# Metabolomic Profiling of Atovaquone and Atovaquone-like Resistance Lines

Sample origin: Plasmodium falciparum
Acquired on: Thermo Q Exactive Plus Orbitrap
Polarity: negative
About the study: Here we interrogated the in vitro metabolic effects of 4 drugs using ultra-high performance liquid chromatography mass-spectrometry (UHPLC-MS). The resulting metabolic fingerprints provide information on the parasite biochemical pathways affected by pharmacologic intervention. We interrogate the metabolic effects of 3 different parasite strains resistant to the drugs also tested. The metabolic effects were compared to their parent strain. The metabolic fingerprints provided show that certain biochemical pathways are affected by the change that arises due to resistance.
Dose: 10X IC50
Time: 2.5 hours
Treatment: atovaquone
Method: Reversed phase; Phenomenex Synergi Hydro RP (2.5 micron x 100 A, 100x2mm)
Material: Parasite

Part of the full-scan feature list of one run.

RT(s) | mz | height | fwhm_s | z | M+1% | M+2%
516 | 183.005 | 9.8e4 | 15 | - | - | -
517 | 209.004 | 3.4e5 | 47 | - | - | -
517 | 160.935 | 1.2e5 | 19 | - | - | -
517 | 253.030 | 1.1e5 | 17 | - | - | -
517 | 237.091 | 1.1e5 | 22 | - | - | -
518 | 267.066 | 3.6e5 | 9 | 1 | 8 | -
518 | 305.023 | 2.9e5 | 45 | - | - | -
518 | 260.976 | 1.7e5 | 16 | - | - | -
518 | 245.034 | 1.0e5 | 49 | - | - | -
518 | 156.991 | 3.3e5 | 50 | - | - | -
518 | 254.959 | 2.0e5 | 48 | - | - | -
518 | 281.081 | 1.4e5 | 9 | - | - | -
518 | 122.033 | 8.9e4 | 33 | - | - | -
524 | 219.977 | 5.5e5 | 8 | 1 | 5 | -
524 | 119.947 | 4.1e5 | 10 | - | - | -
524 | 161.914 | 3.5e5 | 8 | - | - | -
524 | 181.947 | 3.5e5 | 10 | - | - | -
524 | 159.965 | 2.7e5 | 7 | - | - | -
524 | 174.002 | 2.5e5 | 10 | - | - | -
524 | 129.976 | 2.0e5 | 9 | - | - | -
524 | 97.965 | 1.5e5 | 10 | - | - | -
524 | 121.944 | 1.5e5 | 10 | - | - | -
524 | 301.981 | 1.1e5 | 8 | - | - | -
524 | 222.952 | 1.1e5 | 6 | - | - | -
524 | 243.899 | 1.1e5 | 6 | - | - | -
525 | 326.193 | 2.5e5 | 7 | 1 | 10 | -
525 | 225.994 | 2.2e5 | 9 | - | - | -
528 | 181.027 | 2.7e5 | 7 | - | - | -
529 | 88.040 | 2.1e5 | 7 | - | - | -
529 | 212.054 | 1.8e5 | 7 | - | - | -
532 | 111.020 | 4.1e5 | 9 | 1 | 6 | -
534 | 169.048 | 3.8e5 | 49 | - | - | -
534 | 222.999 | 1.5e5 | 27 | - | - | -
534 | 381.009 | 1.4e5 | 44 | - | - | -
534 | 390.128 | 1.2e5 | 8 | 1 | 16 | -
534 | 344.102 | 1.1e5 | 9 | - | - | -
536 | 259.022 | 6.2e5 | 21 | - | - | -
536 | 267.046 | 2.4e5 | 29 | - | - | -
537 | 141.000 | 8.9e4 | 23 | - | - | -
540 | 181.009 | 3.3e5 | 26 | - | - | -
540 | 204.124 | 3.9e5 | 28 | - | - | -
540 | 195.099 | 1.1e5 | 25 | - | - | -
540 | 207.025 | 1.0e5 | 26 | - | - | -
541 | 262.166 | 1.4e5 | 26 | 1 | 15 | -
541 | 110.976 | 6.1e5 | 7 | - | - | -
542 | 273.038 | 5.0e5 | 13 | 1 | 8 | -
542 | 219.143 | 4.8e5 | 83 | 1 | 5 | -
542 | 113.022 | 2.8e5 | 28 | - | - | -
542 | 180.088 | 2.6e5 | 108 | - | - | -
542 | 99.006 | 2.4e5 | 28 | - | - | -
542 | 189.008 | 2.2e5 | 30 | - | - | -
542 | 229.069 | 2.0e5 | 27 | 1 | 8 | -
542 | 256.996 | 1.0e5 | 28 | - | - | -
542 | 102.020 | 9.6e4 | 32 | - | - | -
543 | 202.987 | 5.5e5 | 51 | - | - | -
543 | 115.921 | 4.9e5 | 50 | - | - | -
543 | 211.010 | 3.8e5 | 104 | - | - | -
543 | 100.934 | 2.9e5 | 52 | - | - | -
543 | 157.123 | 2.8e5 | 190 | - | - | -
543 | 162.077 | 2.8e5 | 86 | - | - | -
543 | 174.992 | 2.5e5 | 29 | - | - | -
543 | 148.061 | 2.1e5 | 108 | - | - | -
543 | 135.045 | 1.6e5 | 85 | - | - | -
543 | 94.981 | 1.5e5 | 28 | - | - | -
543 | 85.029 | 1.2e5 | 55 | - | - | -
543 | 154.087 | 1.2e5 | 33 | - | - | -
543 | 155.033 | 1.0e5 | 28 | - | - | -
543 | 147.047 | 9.2e4 | 25 | - | - | -
543 | 143.032 | 1.3e5 | 26 | - | - | -
543 | 127.040 | 9.7e4 | 25 | - | - | -
545 | 130.944 | 5.5e5 | 52 | - | - | -
545 | 171.139 | 1.7e5 | 193 | - | - | -
545 | 117.929 | 1.5e5 | 50 | - | - | -
545 | 157.048 | 1.2e5 | 26 | - | - | -
545 | 220.996 | 1.1e5 | 52 | - | - | -
545 | 160.935 | 1.9e5 | 25 | - | - | -
545 | 159.122 | 1.5e5 | 28 | - | - | -
546 | 300.135 | 2.7e5 | 9 | 1 | 18 | -
548 | 143.108 | 1.5e5 | 116 | - | - | -
548 | 267.066 | 2.1e5 | 9 | - | - | -
548 | 251.015 | 1.6e5 | 11 | - | - | -
548 | 246.135 | 9.3e4 | 11 | - | - | -
549 | 115.040 | 4.9e5 | 16 | - | - | -
549 | 213.038 | 3.4e5 | 10 | - | - | -
549 | 250.994 | 2.5e5 | 12 | 1 | 7 | -
549 | 144.967 | 2.0e5 | 12 | - | - | -
549 | 197.007 | 2.0e5 | 5 | - | - | -
549 | 154.996 | 1.9e5 | 10 | - | - | -
549 | 171.986 | 1.8e5 | 10 | - | - | -
549 | 206.968 | 1.4e5 | 11 | - | - | -
549 | 197.043 | 9.6e4 | 13 | - | - | -
550 | 244.998 | 1.3e5 | 11 | - | - | -
551 | 145.050 | 1.3e5 | 21 | - | - | -
552 | 261.029 | 2.3e5 | 32 | - | - | -
557 | 601.078 | 1.4e5 | 9 | 2 | 52 | -
557 | 540.031 | 2.4e5 | 10 | 1 | 16 | -
559 | 698.079 | 1.0e5 | 15 | - | - | -
560 | 760.079 | 1.5e5 | 16 | - | - | -
562 | 204.124 | 2.2e5 | 5 | - | - | -
562 | 744.105 | 2.3e5 | 18 | 1 | 24 | 6
